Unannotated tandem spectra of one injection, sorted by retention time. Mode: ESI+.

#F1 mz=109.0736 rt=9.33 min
108.081, 24
109.075, 100

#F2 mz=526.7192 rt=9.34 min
151.995, 10
162.054, 7
178.999, 11
188.908, 6
190.899, 100
191.899, 9
192.906, 10
208.905, 21
213.099, 13
218.033, 12
226.948, 17
268.218, 9
302.964, 9
320.866, 9
335.152, 13
342.770, 13
456.970, 4
458.960, 14
510.000, 7

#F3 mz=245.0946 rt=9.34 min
122.957, 100
133.967, 89
158.960, 87
175.990, 80
179.984, 69
205.985, 80
228.067, 24

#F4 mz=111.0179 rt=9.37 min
99.511, 100
108.516, 85

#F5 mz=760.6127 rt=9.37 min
101.098, 49
158.959, 20
161.132, 29
169.190, 21
173.154, 29
175.149, 26
182.110, 23
196.131, 20
257.987, 18
278.209, 19
313.178, 31
338.974, 36
347.033, 25
354.889, 31
360.000, 19
363.148, 19
370.303, 24
376.293, 63
377.296, 40
402.338, 100
420.877, 20
444.347, 56
444.719, 18
445.348, 43
446.764, 22
458.748, 35
470.400, 26
532.724, 22
621.441, 21
663.507, 20
671.396, 20
681.145, 21
722.903, 26
737.502, 22
758.337, 23
758.508, 22

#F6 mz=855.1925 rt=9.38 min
223.074, 67
225.040, 61
239.100, 54
278.950, 46
278.974, 68
284.980, 57
286.006, 100
298.086, 51
299.061, 88
300.040, 76
319.170, 76
325.972, 43
334.818, 48
341.014, 47
344.806, 53
356.068, 70
358.046, 56
361.030, 56
373.097, 67
417.029, 56
417.069, 49
430.079, 83
446.120, 46
467.152, 59
479.994, 70
533.324, 48
546.890, 48
566.632, 50
581.911, 52
585.484, 49
782.894, 60
809.016, 47
817.189, 43
843.353, 75
851.267, 44
853.246, 68

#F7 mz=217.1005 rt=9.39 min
80.954, 10
85.050, 10
90.977, 7
153.930, 6
194.956, 6
217.104, 100

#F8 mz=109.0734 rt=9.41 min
91.053, 29
109.073, 100

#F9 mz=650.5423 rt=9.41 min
90.054, 7
119.084, 8
135.115, 8
138.130, 5
147.118, 10
149.133, 7
163.144, 3
180.178, 6
198.149, 13
200.863, 4
231.216, 5
266.210, 7
297.070, 9
301.800, 5
321.274, 6
334.274, 14
336.988, 3
353.137, 6
358.232, 5
390.949, 4
402.336, 9
404.353, 4
432.352, 4
438.987, 5
468.990, 4
474.765, 5
478.818, 4
481.271, 2
482.829, 5
511.387, 7
536.841, 3
606.874, 3
630.942, 5
644.969, 3
648.365, 2
650.550, 100

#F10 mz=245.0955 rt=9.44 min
107.966, 68
124.093, 27
127.939, 22
158.951, 7
168.040, 32
187.056, 23
245.099, 100

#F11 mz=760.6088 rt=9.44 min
107.086, 81
117.087, 100
149.087, 74
170.115, 60
175.127, 48
185.126, 72
200.952, 63
311.303, 69
313.194, 54
344.294, 98
354.970, 70
365.128, 88
388.087, 56
402.326, 47
402.358, 57
429.278, 50
430.282, 63
442.871, 56
452.991, 53
470.392, 80
470.432, 63
471.330, 47
471.407, 44
472.399, 44
573.219, 55
589.464, 58
590.884, 86
611.307, 59
611.894, 47
640.531, 52
690.960, 51
711.888, 45
712.984, 72
756.688, 83
758.806, 55
759.061, 57

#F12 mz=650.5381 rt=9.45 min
90.978, 13
95.083, 14
117.085, 14
119.072, 11
123.112, 12
133.100, 12
137.132, 9
139.096, 9
142.087, 19
147.112, 12
149.129, 11
177.162, 12
186.175, 16
210.142, 9
232.208, 8
260.236, 19
269.210, 15
278.228, 11
320.258, 12
328.297, 8
334.281, 48
352.275, 8
352.802, 10
360.242, 8
402.335, 100
403.301, 8
403.339, 35
413.112, 10
432.349, 16
442.284, 11
496.073, 8
506.329, 13
511.319, 10
521.276, 10
542.992, 8
628.995, 9

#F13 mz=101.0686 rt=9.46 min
100.106, 11
101.070, 100
101.097, 3
101.113, 7

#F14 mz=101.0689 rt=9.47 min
100.987, 2
101.071, 100
101.105, 3
101.150, 4

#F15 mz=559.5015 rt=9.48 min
107.048, 100
192.100, 77
246.853, 37
307.024, 62
312.284, 56
321.893, 32
325.206, 99
326.187, 52
343.784, 85
347.850, 40
374.143, 30
385.778, 21
385.806, 10
386.725, 86
405.163, 53
406.167, 62
432.958, 44
446.190, 19
464.763, 71
493.257, 65
494.799, 43
499.271, 40
503.324, 63
522.012, 22
557.394, 25
557.491, 42

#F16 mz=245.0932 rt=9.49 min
90.975, 99
147.037, 71
176.034, 76
179.986, 100
187.097, 84

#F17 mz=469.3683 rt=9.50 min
104.968, 11
132.976, 21
134.015, 8
197.069, 4
198.867, 18
208.910, 15
221.021, 16
244.991, 17
285.032, 12
300.036, 11
378.836, 11
380.235, 3
392.903, 9
400.821, 20
410.076, 10
420.776, 11
425.801, 12
451.288, 8
467.397, 18
469.369, 100

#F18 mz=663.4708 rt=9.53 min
117.088, 64
133.083, 78
158.985, 90
165.113, 100
175.137, 87
177.122, 86
217.116, 68
254.816, 16
306.257, 54
326.869, 62
329.068, 63
340.959, 50
353.912, 71
364.775, 70
393.915, 16
394.328, 15
403.222, 98
424.769, 36
428.822, 100
436.010, 85
459.879, 49
481.959, 52
497.374, 67
519.061, 72
531.799, 65
547.841, 87
647.659, 19
661.496, 69

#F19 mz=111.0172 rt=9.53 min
90.507, 100
99.513, 69
100.510, 61

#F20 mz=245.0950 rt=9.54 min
107.967, 24
203.099, 15
245.099, 100

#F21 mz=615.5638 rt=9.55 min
101.095, 49
117.089, 61
185.876, 9
194.080, 43
263.097, 38
264.885, 39
271.154, 35
309.378, 7
344.839, 9
344.865, 20
346.273, 11
383.151, 41
453.745, 34
476.181, 17
521.265, 34
522.750, 28
552.368, 42
559.523, 22
567.419, 12
582.330, 51
591.963, 29
595.972, 41
612.526, 30
613.510, 100
613.556, 27

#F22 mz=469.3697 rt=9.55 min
104.967, 68
172.976, 68
202.937, 10
211.206, 89
218.108, 63
287.174, 100
298.233, 58
308.863, 56
353.806, 40
401.134, 43
405.956, 51

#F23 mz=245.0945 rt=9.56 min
107.971, 100
227.201, 92
228.143, 71

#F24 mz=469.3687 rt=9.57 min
176.068, 9
189.050, 16
190.902, 10
216.925, 13
226.953, 14
253.934, 3
261.121, 5
262.901, 7
284.813, 13
287.180, 21
352.798, 14
377.857, 12
382.055, 10
387.198, 13
402.958, 9
408.360, 17
411.393, 17
448.984, 13
469.375, 100

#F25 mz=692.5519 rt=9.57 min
142.939, 17
144.087, 19
164.923, 14
216.941, 10
233.176, 15
273.173, 22
289.039, 19
289.202, 14
294.930, 17
302.245, 17
303.020, 4
334.266, 18
335.279, 28
352.796, 10
354.834, 22
358.803, 19
369.201, 10
402.334, 36
406.131, 4
424.159, 13
426.754, 12
433.330, 8
444.344, 8
492.555, 9
507.348, 14
523.286, 11
527.097, 16
538.586, 14
575.313, 7
593.593, 12
598.859, 12
613.999, 9
683.357, 11
690.265, 4
690.484, 13
692.555, 100

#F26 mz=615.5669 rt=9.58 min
131.106, 74
190.896, 66
226.951, 45
244.025, 100
261.167, 86
278.141, 94
286.818, 66
327.209, 78
342.122, 55
362.925, 25
375.777, 49
387.061, 50
447.882, 77
448.972, 66
484.730, 71
498.943, 84
504.460, 42
520.713, 61
546.887, 30
547.177, 61
549.975, 37
597.454, 71
612.972, 25
613.505, 92

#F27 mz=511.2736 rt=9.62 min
101.059, 7
142.936, 100
160.952, 10
164.905, 7
174.015, 7
190.896, 10
206.895, 6
208.882, 4
216.921, 16
240.914, 5
255.018, 7
267.019, 8
268.963, 5
282.974, 7
286.907, 8
287.110, 8
339.142, 3
342.768, 6
343.930, 7
372.972, 8
377.063, 4
443.216, 4
463.786, 6
465.238, 5
469.363, 6
469.395, 4
470.387, 9
479.311, 7
508.959, 3
511.281, 27

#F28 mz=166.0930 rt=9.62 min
124.087, 100
138.104, 14
147.092, 13

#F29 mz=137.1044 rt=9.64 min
110.071, 24
119.057, 20
121.084, 15
137.107, 100

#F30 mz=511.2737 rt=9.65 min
122.951, 5
132.990, 11
142.938, 100
160.949, 7
174.043, 3
190.901, 12
208.890, 18
218.928, 7
226.959, 15
236.989, 8
254.252, 9
275.184, 6
282.284, 13
291.201, 9
292.206, 5
312.791, 11
343.231, 8
352.832, 10
354.957, 9
363.723, 6
372.969, 11
398.844, 9
425.764, 8
458.963, 4
462.923, 8
470.378, 15
473.497, 4
491.472, 12
491.969, 8
508.888, 10
509.289, 7
509.416, 8
509.499, 13
509.576, 12
511.276, 19

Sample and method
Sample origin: Homo sapiens
Mass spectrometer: maXis
Study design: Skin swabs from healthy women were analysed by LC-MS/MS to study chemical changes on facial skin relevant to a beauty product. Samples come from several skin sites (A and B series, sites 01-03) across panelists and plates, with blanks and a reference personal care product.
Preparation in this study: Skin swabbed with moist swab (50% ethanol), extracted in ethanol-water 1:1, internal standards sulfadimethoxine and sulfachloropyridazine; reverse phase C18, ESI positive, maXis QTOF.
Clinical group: healthy
Extract: ethanol-water 1:1
Material: facial skin swab
Method: C18 reverse phase, ESI positive, maXis
Dataset: Shiseido skin samples
Tags: skin, beauty products
MassIVE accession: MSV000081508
